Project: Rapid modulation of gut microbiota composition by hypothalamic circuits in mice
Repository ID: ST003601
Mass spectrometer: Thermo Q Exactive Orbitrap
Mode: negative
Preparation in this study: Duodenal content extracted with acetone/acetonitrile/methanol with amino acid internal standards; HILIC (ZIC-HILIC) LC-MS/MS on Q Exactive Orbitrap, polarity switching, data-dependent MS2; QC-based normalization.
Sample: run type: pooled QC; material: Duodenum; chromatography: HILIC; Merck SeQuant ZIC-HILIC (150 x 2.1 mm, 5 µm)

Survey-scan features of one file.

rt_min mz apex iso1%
16.96 90.9970 1.7e5 -
16.96 208.9353 9.9e4 -
16.96 213.0865 6.7e4 -
16.96 237.9505 4.9e4 -
16.96 225.0001 3.4e4 -
17.01 145.0995 4.2e5 -
17.01 666.1636 2.6e4 -
17.07 244.1668 1.9e5 -
17.07 164.9581 6.8e4 -
17.07 113.0257 6.4e4 -
17.07 92.0351 6.1e4 -
17.07 177.0413 2.9e4 -
17.07 269.0884 2.3e4 -
17.12 68.9957 3.2e5 -
17.12 225.0999 3.0e5 -
17.12 90.9928 1.1e5 -
17.12 220.9631 3.2e4 -
17.12 143.0725 2.8e4 -
17.12 141.0319 2.5e4 -
17.17 248.9220 1.8e5 -
17.17 318.1057 9.0e4 -
17.17 229.0060 8.1e4 -
17.17 239.1151 7.3e4 -
17.17 217.9923 4.4e4 -
17.17 116.9086 3.9e4 -
17.17 112.0417 3.9e4 -
17.17 73.9708 3.9e4 -
17.17 275.9058 3.7e4 -
17.17 401.2919 3.1e4 -
17.23 255.1099 4.9e5 -
17.23 90.9811 4.4e5 -
17.23 103.0049 4.0e4 -
17.23 118.0241 2.9e4 -
17.23 343.1994 2.7e4 -
17.28 164.9485 4.3e4 -
17.33 142.9763 3.6e4 -
17.33 118.0062 3.2e4 -
17.33 227.1408 2.4e4 -
17.39 187.0986 5.0e4 -
17.44 91.0279 4.6e5 -
17.44 90.9821 3.0e5 -
17.44 167.0471 3.6e4 -
17.44 155.8754 2.7e4 -
17.55 326.9036 6.1e4 -
17.55 159.9663 5.8e4 -
17.55 174.0418 3.3e4 -
17.55 140.0132 2.9e4 -
17.60 282.1206 1.8e5 -
17.60 226.0653 5.2e4 -
17.60 145.9510 3.7e4 -
17.65 68.9958 3.1e5 -
17.65 182.9977 9.9e4 -
17.71 268.1048 2.1e5 -
17.71 211.0842 1.7e5 -
17.71 170.9453 4.3e4 -
17.71 248.8867 2.2e4 -
17.76 241.0945 1.8e5 -
17.76 118.9053 4.2e4 -
17.82 176.9178 9.0e4 -
17.82 229.0058 8.9e4 -
17.82 139.0049 4.2e4 -
17.82 248.0779 3.4e4 -
17.87 142.9762 3.5e4 -
17.87 243.0096 3.5e4 -
17.92 244.1415 1.4e5 -
17.92 210.9320 3.4e4 -
17.98 181.9387 8.0e4 -
17.98 172.0989 5.3e4 -
18.03 317.1832 4.7e4 -
18.03 94.9725 4.1e4 -
18.03 116.9085 4.0e4 -
18.03 137.0369 3.8e4 -
18.08 274.1518 2.6e5 -
18.08 182.9814 9.3e4 -
18.08 342.1409 6.4e4 -
18.08 132.0680 4.7e4 -
18.08 112.0417 4.3e4 -
18.08 780.2845 3.7e4 -
18.08 159.9875 2.9e4 -
18.08 264.9344 2.6e4 -
18.14 91.0269 3.9e5 -
18.14 144.9930 4.3e4 -
18.14 238.9320 3.7e4 -
18.14 224.0416 3.1e4 -
18.19 303.1673 7.9e4 -
18.19 82.9467 5.5e4 -
18.19 139.0049 3.4e4 -
18.19 162.9835 3.0e4 -
18.24 216.1359 3.4e5 -
18.24 182.9978 9.7e4 -
18.30 90.9805 3.7e5 -
18.30 401.2914 4.0e4 -
18.30 178.9783 3.2e4 -
18.41 570.2284 6.0e4 -
18.41 236.9538 3.6e4 -
18.41 199.8876 3.5e4 -
18.41 242.9437 2.7e4 -
18.46 246.1460 5.5e5 13
18.46 90.9821 2.5e5 -
18.46 331.1236 8.5e4 -
